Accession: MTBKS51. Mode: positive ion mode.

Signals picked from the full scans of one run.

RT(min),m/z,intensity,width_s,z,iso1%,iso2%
16.62,636.625,1.7e2,9,-,-,-
16.63,526.526,1.6e2,4,-,-,-
16.65,525.499,1.6e2,4,-,-,-
16.66,391.274,1.9e3,4,-,-,-
16.66,392.282,6.9e2,3,-,-,-
16.66,413.262,5.3e2,4,1,33,-
16.66,149.024,4.8e2,4,1,13,-
16.66,803.528,2.8e2,3,-,-,-
16.66,279.159,2.5e2,4,1,21,-
16.67,636.613,1.8e2,6,-,-,-
16.68,393.298,2.6e2,5,-,-,-
16.69,371.310,3.1e2,4,-,-,-
16.69,603.543,1.7e2,11,-,-,-
16.69,556.457,1.6e2,7,-,-,-
16.70,482.431,2.5e2,9,-,-,-
16.73,636.625,1.7e2,6,-,-,-
16.74,401.283,1.6e2,30,-,-,-
16.74,445.320,1.6e2,63,-,-,-
16.75,634.609,2.1e2,57,1,58,-
16.76,552.531,2.8e2,5,-,-,-
16.76,593.572,1.6e2,7,-,-,-
16.77,518.452,1.6e2,6,-,-,-
16.78,586.507,1.8e2,6,-,-,-
16.79,563.509,1.8e2,5,-,-,-
16.79,558.486,1.7e2,19,-,-,-
16.79,512.504,1.7e2,17,-,-,-
16.81,468.411,2.2e2,5,-,-,-
16.81,603.539,1.6e2,3,-,-,-
16.82,684.576,1.6e2,8,-,-,-
16.83,648.613,2.0e2,6,-,-,-
16.83,636.614,1.8e2,6,-,-,-
16.84,658.516,2.3e2,5,-,-,-
16.84,565.528,1.8e2,9,-,-,-
16.84,536.155,1.5e3,5,1,54,38
16.84,539.154,2.2e2,6,-,-,-
16.85,602.542,2.1e2,5,-,-,-
16.86,466.424,1.7e2,26,-,-,-
16.87,634.605,2.1e2,8,-,-,-
16.88,591.546,1.9e2,22,-,-,-
16.88,648.621,1.8e2,5,-,-,-
